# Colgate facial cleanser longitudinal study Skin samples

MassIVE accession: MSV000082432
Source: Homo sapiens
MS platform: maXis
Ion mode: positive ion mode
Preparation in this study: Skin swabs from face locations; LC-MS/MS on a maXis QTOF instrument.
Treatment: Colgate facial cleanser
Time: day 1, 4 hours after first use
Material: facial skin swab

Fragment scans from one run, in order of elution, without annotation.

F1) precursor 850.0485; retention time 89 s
261.152=4.6;
265.035=6.8;
299.931=4.4;
319.934=4.0;
359.939=4.4;
431.937=4.6;
543.955=11.2;
563.975=6.1;
613.022=4.2;
655.982=4.4;
675.976=9.5;
808.002=100.0;
809.008=19.3;
809.995=4.7;
850.047=31.1

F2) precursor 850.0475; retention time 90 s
227.927=6.7;
245.940=6.4;
249.901=4.3;
278.968=4.3;
299.056=4.7;
359.948=5.6;
373.019=4.1;
451.962=7.0;
502.196=5.0;
503.941=9.1;
543.961=6.3;
563.973=9.2;
675.982=11.8;
676.996=6.0;
807.997=100.0;
808.999=9.6;
812.186=5.0;
850.043=37.6

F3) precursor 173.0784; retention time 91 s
115.042=23.7;
121.997=33.5;
130.119=23.7;
157.125=26.3;
173.080=100.0

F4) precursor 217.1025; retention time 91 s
97.029=8.9;
128.980=8.2;
144.083=13.7;
173.115=10.7;
183.101=22.1;
191.140=18.0;
194.948=13.9;
197.126=9.6;
198.123=15.5;
199.097=13.5;
201.111=18.9;
202.118=3.2;
202.140=3.0;
217.103=100.0

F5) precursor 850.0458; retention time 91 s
319.944=9.0;
329.976=4.3;
344.937=5.6;
359.950=4.4;
431.960=6.4;
563.977=4.2;
675.971=10.1;
676.013=7.0;
808.000=100.0;
809.021=8.2;
809.990=4.7;
850.052=42.3

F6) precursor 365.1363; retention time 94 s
168.075=21.6;
205.089=16.7;
215.149=16.3;
233.140=6.9;
259.118=17.7;
281.103=17.3;
300.210=19.6;
321.127=6.5;
326.023=11.4;
345.199=19.9;
346.064=18.3;
349.191=23.9;
349.230=15.7;
365.131=100.0

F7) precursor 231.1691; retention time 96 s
154.987=98.6;
156.139=58.1;
159.098=67.6;
167.070=83.7;
183.113=43.2;
184.112=87.8;
191.025=68.9;
197.109=100.0;
213.112=29.7

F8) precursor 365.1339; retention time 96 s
80.946=79.2;
181.054=56.9;
185.090=59.7;
221.059=94.5;
227.204=98.6;
235.121=70.8;
273.017=82.0;
279.088=63.9;
304.100=70.8;
304.130=100.0;
307.215=20.8;
323.268=37.5;
329.053=47.2;
341.173=36.1;
347.060=52.8;
361.211=76.4;
363.176=55.6

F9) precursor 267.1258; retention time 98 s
95.084=72.2;
111.047=94.4;
111.115=20.8;
115.072=80.5;
207.107=29.2;
209.148=69.4;
231.141=56.9;
231.216=100.0;
233.233=94.4;
251.117=90.2;
255.081=90.2;
265.251=66.7

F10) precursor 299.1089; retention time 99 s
100.076=9.1;
111.041=11.5;
164.062=14.7;
167.071=17.5;
167.101=13.1;
182.082=11.0;
183.121=11.0;
187.167=14.5;
195.119=12.6;
211.064=14.3;
213.074=6.5;
239.237=19.6;
240.090=9.6;
240.236=3.3;
247.138=12.4;
257.249=44.8;
265.250=7.0;
279.138=12.2;
297.139=23.8;
299.111=100.0

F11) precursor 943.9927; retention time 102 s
255.121=13.5;
267.131=7.3;
320.913=8.0;
367.013=5.7;
454.942=6.2;
481.150=7.0;
493.922=2.1;
501.173=10.9;
548.170=6.4;
639.964=5.9;
642.791=5.1;
710.173=3.3;
744.923=2.4;
759.166=5.4;
886.384=2.9;
943.994=100.0

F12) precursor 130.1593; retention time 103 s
112.442=4.5;
130.163=100.0

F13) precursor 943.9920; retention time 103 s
417.252=10.2;
448.189=8.8;
449.002=7.0;
460.881=9.5;
620.002=9.6;
634.119=11.4;
696.088=4.0;
768.209=6.1;
772.052=4.4;
798.283=6.0;
940.504=2.5;
941.384=11.6;
944.000=100.0

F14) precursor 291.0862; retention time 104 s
95.056=44.5;
99.044=22.3;
123.047=48.4;
139.041=100.0;
147.041=44.5;
164.042=14.7;
165.057=34.8;
172.112=35.3;
179.070=35.3;
182.082=65.2;
188.081=37.5;
197.127=41.8;
207.059=28.8;
207.094=15.2;
227.066=21.2;
230.138=36.4;
231.171=15.2;
232.128=26.6;
232.170=20.6;
246.120=23.4;
247.108=29.9;
261.218=21.7;
264.067=21.7;
271.143=16.8;
272.185=66.3;
278.037=31.0;
289.049=9.2

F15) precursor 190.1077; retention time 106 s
93.071=37.3;
129.064=15.9;
144.099=44.8;
159.035=7.1;
172.094=48.4;
173.078=6.0;
174.083=25.8;
190.111=100.0

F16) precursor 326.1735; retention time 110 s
95.059=13.1;
111.114=19.8;
138.180=3.6;
156.073=11.6;
167.036=9.8;
168.104=10.5;
177.224=10.3;
182.087=14.9;
183.151=10.5;
185.092=4.1;
190.070=12.3;
195.058=9.3;
231.099=23.4;
236.174=10.3;
237.088=10.8;
238.197=14.4;
258.134=15.7;
265.137=25.7;
267.106=12.1;
267.155=17.7;
280.166=64.5;
281.121=5.1;
286.278=13.1;
291.199=12.6;
292.130=9.0;
295.183=9.0;
311.164=7.2;
321.205=17.0;
326.171=100.0

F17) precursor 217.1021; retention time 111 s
93.071=20.8;
155.075=12.1;
155.105=8.2;
163.110=11.8;
165.089=18.6;
170.152=11.2;
181.087=10.4;
182.084=20.0;
183.103=100.0;
198.112=14.2;
199.063=13.1;
199.094=28.8

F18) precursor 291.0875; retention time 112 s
112.034=7.2;
120.079=3.0;
123.040=27.4;
135.045=13.1;
139.040=66.1;
147.044=9.3;
150.856=3.5;
153.053=11.1;
161.062=7.8;
165.053=9.6;
165.093=6.0;
169.053=18.3;
171.118=8.4;
172.092=3.0;
177.056=8.0;
181.015=9.7;
188.078=15.5;
190.961=8.8;
203.086=6.6;
205.103=10.9;
207.068=7.2;
246.176=6.7;
247.059=11.3;
249.074=8.2;
257.125=6.4;
264.073=6.2;
273.069=9.1;
273.141=6.8;
273.210=3.7;
274.116=6.1;
274.156=5.1;
274.228=7.6;
291.089=100.0

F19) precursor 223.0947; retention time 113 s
89.063=13.4;
97.971=24.0;
124.075=19.1;
159.076=21.1;
162.085=28.5;
165.087=13.0;
174.022=17.1;
191.017=14.2;
197.862=4.9;
223.097=100.0

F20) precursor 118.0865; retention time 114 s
76.028=30.6;
118.087=100.0

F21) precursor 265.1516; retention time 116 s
93.970=18.2;
96.052=3.6;
120.090=12.7;
159.081=10.3;
161.096=11.6;
166.084=14.0;
173.134=9.7;
175.122=10.3;
192.025=11.6;
201.115=12.4;
201.131=12.2;
204.142=8.8;
217.064=9.7;
217.119=9.7;
223.145=19.3;
240.140=14.2;
240.998=8.8;
247.097=11.8;
247.182=8.2;
248.139=12.0;
265.153=100.0

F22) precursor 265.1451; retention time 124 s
109.085=8.1;
113.091=10.0;
119.083=7.7;
120.082=10.2;
127.074=4.8;
155.112=14.1;
159.114=8.5;
174.108=15.4;
175.075=22.0;
175.138=3.9;
181.102=8.7;
203.109=9.6;
206.118=6.2;
220.136=13.1;
221.114=14.5;
235.128=14.6;
241.092=12.9;
246.224=3.9;
247.132=18.3;
248.149=8.3;
249.107=13.9;
249.132=17.3;
265.148=100.0

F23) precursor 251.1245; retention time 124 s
110.066=5.7;
179.108=10.9;
187.112=2.9;
189.092=6.7;
217.108=13.3;
217.976=7.2;
227.958=3.7;
244.967=13.5;
251.122=100.0

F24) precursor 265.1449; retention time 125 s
93.072=6.4;
95.087=9.7;
110.068=5.5;
115.073=19.7;
116.068=2.6;
121.006=7.1;
121.103=10.3;
131.084=6.8;
133.106=6.7;
135.077=5.8;
137.094=7.6;
146.083=6.3;
148.121=7.3;
165.092=9.1;
166.083=19.5;
172.074=9.7;
173.061=6.4;
175.076=8.1;
175.114=8.6;
177.089=7.2;
181.084=8.1;
185.079=5.0;
187.111=8.2;
188.082=6.6;
189.087=6.7;
203.108=9.3;
205.130=14.6;
218.131=9.7;
223.976=8.2;
229.119=7.2;
235.140=8.2;
247.088=11.3;
247.129=23.2;
248.159=3.1;
249.110=33.0;
265.148=100.0

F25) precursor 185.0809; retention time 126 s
127.076=12.0;
151.965=14.9;
153.050=10.7;
155.066=12.4;
157.131=13.4;
169.046=4.1;
169.083=9.5;
170.057=28.8;
171.064=5.4;
185.078=100.0

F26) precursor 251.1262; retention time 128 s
95.051=2.1;
121.100=3.3;
131.973=9.9;
133.978=6.0;
159.071=5.0;
164.111=3.0;
175.037=5.0;
175.112=7.7;
186.935=5.6;
193.094=6.8;
201.083=3.1;
205.055=3.1;
220.102=2.7;
233.116=8.5;
233.155=5.9;
251.128=100.0

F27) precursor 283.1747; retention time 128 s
83.052=9.8;
89.051=9.0;
89.063=10.9;
117.090=7.4;
125.057=2.5;
133.085=24.2;
139.109=13.0;
143.108=8.4;
147.083=9.9;
150.030=6.5;
150.127=7.9;
152.100=8.7;
153.050=4.2;
167.074=9.8;
175.092=8.9;
177.112=49.5;
185.078=8.0;
191.062=6.8;
195.120=19.4;
199.058=6.5;
221.076=7.6;
225.219=7.4;
239.150=9.3;
240.232=9.5;
241.084=6.3;
243.112=6.8;
243.230=11.8;
247.135=11.9;
250.146=6.5;
251.123=6.1;
265.138=21.1;
266.171=8.2;
281.176=2.0;
283.171=100.0

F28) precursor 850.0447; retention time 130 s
137.063=7.2;
226.078=7.7;
234.962=9.7;
245.932=6.5;
246.920=6.6;
248.908=8.1;
259.050=7.0;
273.074=10.2;
287.154=6.8;
292.926=7.0;
295.106=12.6;
297.078=7.2;
299.935=12.9;
319.935=20.6;
373.035=6.2;
391.937=9.8;
401.190=6.6;
426.091=7.7;
437.143=7.4;
501.171=20.2;
505.155=6.6;
517.121=7.3;
531.115=6.6;
543.971=15.3;
563.962=9.2;
563.992=8.2;
564.968=6.5;
584.951=7.0;
642.980=7.0;
656.981=6.9;
675.997=35.1;
789.283=6.6;
806.299=6.5;
808.001=100.0;
808.998=15.3;
850.052=70.1

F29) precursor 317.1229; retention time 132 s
102.091=14.2;
133.053=14.9;
149.059=72.4;
159.113=23.3;
163.038=15.6;
164.043=17.1;
169.046=16.1;
178.060=20.4;
182.060=27.9;
185.078=24.3;
187.112=30.3;
194.063=32.4;
195.063=18.5;
197.081=48.8;
209.081=100.0;
210.088=32.2;
211.056=13.9;
219.067=29.3;
219.106=20.4;
223.100=15.9;
225.066=21.6;
227.096=67.3;
231.169=13.7;
235.088=13.9;
240.091=15.6;
250.072=13.0;
251.080=15.1;
263.090=60.4;
281.110=86.8;
282.116=23.1;
283.098=15.4;
283.179=14.4;
299.151=21.4;
300.191=15.6;
301.158=12.7;
305.096=18.3

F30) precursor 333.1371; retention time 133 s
91.051=9.8;
95.051=9.4;
111.122=10.1;
137.059=34.0;
149.060=87.5;
150.064=15.8;
152.046=10.4;
163.070=12.7;
164.077=8.6;
167.068=100.0;
179.074=8.6;
188.072=9.4;
191.087=7.4;
191.182=13.1;
193.085=7.7;
201.120=7.4;
202.139=12.4;
205.093=11.8;
209.126=7.7;
228.150=7.5;
231.117=7.8;
241.098=9.7;
241.923=5.8;
245.144=7.4;
259.063=15.4;
259.115=7.4;
264.132=8.9;
271.097=7.2;
277.096=5.8;
279.121=7.8;
286.184=6.5;
314.164=6.3;
315.137=14.4;
317.180=9.1;
331.159=6.1;
331.192=5.8

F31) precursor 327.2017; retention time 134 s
107.048=29.5;
111.118=36.4;
133.088=73.6;
134.093=24.1;
136.074=40.5;
167.062=37.3;
169.133=33.2;
177.106=30.9;
178.118=30.0;
181.053=25.0;
181.121=25.9;
182.083=20.9;
185.153=26.4;
193.199=20.0;
207.135=38.6;
216.164=19.5;
217.095=36.8;
221.132=21.8;
223.133=20.9;
227.054=28.6;
232.056=23.6;
235.146=26.8;
253.214=15.5;
260.072=18.6;
264.167=17.7;
271.164=21.4;
275.136=14.6;
277.028=21.8;
285.280=100.0;
288.144=27.7;
290.135=22.3;
290.152=17.7;
308.160=23.6;
309.159=15.0;
314.190=32.7;
325.165=80.0

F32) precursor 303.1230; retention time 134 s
110.068=20.3;
120.059=27.2;
125.061=18.4;
131.071=21.5;
137.063=23.0;
143.113=18.4;
144.122=22.6;
148.060=25.7;
153.044=21.1;
158.085=14.9;
159.076=33.0;
160.060=7.3;
166.075=29.1;
170.065=26.0;
171.113=100.0;
172.116=18.8;
173.104=31.4;
185.121=16.1;
187.120=25.7;
188.075=36.4;
190.036=21.8;
197.126=40.2;
205.093=21.8;
205.138=21.8;
212.115=8.4;
213.093=22.6;
239.185=31.8;
246.123=25.7;
247.153=18.8;
267.117=28.0;
269.169=10.0;
276.183=8.4;
285.139=11.1;
287.195=20.3;
301.141=24.5;
303.126=59.4

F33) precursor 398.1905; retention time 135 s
115.036=11.6;
127.037=13.8;
129.050=18.7;
167.074=39.5;
168.078=21.7;
175.119=14.4;
191.076=15.6;
199.143=11.6;
210.108=24.8;
211.132=16.8;
216.151=15.6;
219.162=11.3;
226.120=22.6;
234.079=10.7;
235.091=29.7;
238.121=11.9;
241.076=23.6;
254.084=14.7;
271.091=18.4;
277.042=13.5;
292.117=21.1;
295.173=12.5;
301.156=20.2;
323.116=10.7;
337.177=11.9;
338.189=20.2;
339.187=23.9;
340.169=27.8;
345.141=20.2;
348.118=17.4;
352.173=25.7;
361.184=23.6;
364.134=20.5;
379.190=40.7;
396.193=41.6;
398.194=100.0

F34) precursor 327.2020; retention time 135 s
130.055=14.7;
131.065=28.9;
133.084=100.0;
136.079=73.7;
163.077=17.0;
177.074=15.1;
177.114=68.3;
183.114=17.0;
185.084=17.9;
185.157=23.1;
188.114=22.4;
189.029=15.1;
192.069=17.0;
194.082=22.8;
197.123=19.6;
211.167=11.9;
217.161=18.9;
227.090=13.5;
252.137=15.1;
264.094=26.6;
266.152=17.3;
267.244=14.4;
269.248=17.9;
273.114=18.3;
275.125=10.6;
276.113=15.1;
293.134=14.1;
309.172=13.8

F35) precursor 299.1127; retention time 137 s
115.040=14.0;
121.064=20.8;
127.038=16.3;
128.071=20.1;
141.066=23.5;
169.082=17.8;
171.100=28.0;
183.999=19.7;
184.151=18.2;
185.085=20.5;
190.019=22.4;
194.088=14.4;
195.120=27.7;
196.075=18.2;
197.084=29.2;
201.003=17.0;
203.077=15.9;
209.075=15.1;
236.072=30.3;
236.108=29.5;
240.247=14.4;
245.122=17.4;
251.100=24.6;
253.113=20.5;
256.095=22.4;
257.247=100.0;
258.251=23.9;
259.063=16.3;
261.014=15.1;
264.113=29.9;
275.257=38.6;
279.117=21.2;
280.144=15.9;
282.142=20.8;
297.125=26.9;
299.113=95.1

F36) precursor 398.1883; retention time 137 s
159.055=70.7;
165.124=46.6;
167.072=66.4;
168.075=31.0;
170.055=48.3;
197.020=28.4;
204.085=44.8;
207.024=44.8;
219.066=39.7;
227.093=56.9;
229.110=52.6;
237.132=43.1;
243.133=42.3;
246.081=37.1;
247.052=36.2;
259.142=36.2;
271.047=28.4;
280.144=27.6;
284.167=31.0;
293.190=39.7;
295.162=41.4;
297.079=100.0;
329.113=31.9;
334.180=30.2;
335.181=52.6;
337.174=79.3;
345.137=42.3;
352.157=60.3;
352.188=95.7;
361.180=56.1;
362.184=49.2;
363.155=43.1;
380.107=25.9;
382.202=29.3;
396.197=33.6;
396.221=50.0

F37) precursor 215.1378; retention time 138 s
108.086=6.6;
109.066=9.2;
109.100=7.5;
139.075=10.5;
143.109=9.6;
155.108=16.7;
181.091=6.6;
187.146=7.2;
196.102=11.3;
199.099=11.2;
201.047=5.7;
215.135=100.0

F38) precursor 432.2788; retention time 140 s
87.043=20.1;
89.063=21.9;
90.056=20.7;
133.082=21.6;
177.106=19.8;
177.120=15.7;
179.109=23.5;
181.086=17.9;
185.072=19.8;
203.096=20.1;
205.093=18.2;
213.091=16.3;
215.136=15.1;
219.140=37.3;
232.163=19.1;
234.124=14.4;
246.130=17.9;
252.132=25.1;
269.149=18.2;
284.125=28.5;
302.135=30.7;
303.086=16.9;
320.103=15.7;
327.134=16.0;
327.207=15.1;
347.177=18.2;
358.250=16.3;
371.219=27.0;
387.240=18.2;
411.175=16.6;
413.128=15.4;
415.249=100.0;
416.264=15.1;
427.189=15.4;
430.250=24.5;
432.274=73.3

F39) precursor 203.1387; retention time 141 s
109.069=7.3;
162.087=6.0;
169.086=7.1;
170.054=3.5;
184.109=8.2;
187.096=13.3;
203.141=100.0

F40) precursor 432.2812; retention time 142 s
119.046=12.3;
133.084=16.2;
148.052=13.2;
155.068=7.4;
173.089=8.3;
181.051=10.5;
182.079=6.9;
183.111=10.5;
198.047=9.8;
200.145=8.4;
201.112=10.8;
213.049=11.3;
219.094=8.1;
223.158=8.9;
242.086=9.9;
251.117=9.4;
252.137=8.9;
261.077=11.0;
265.050=7.8;
271.164=13.8;
280.044=9.8;
282.108=7.1;
284.135=8.3;
302.131=11.3;
303.085=34.2;
309.191=11.3;
342.185=11.6;
347.141=7.4;
368.182=7.3;
414.223=13.7;
415.207=7.6;
415.254=100.0;
416.261=36.1;
417.165=9.9;
430.245=9.4;
432.285=55.3
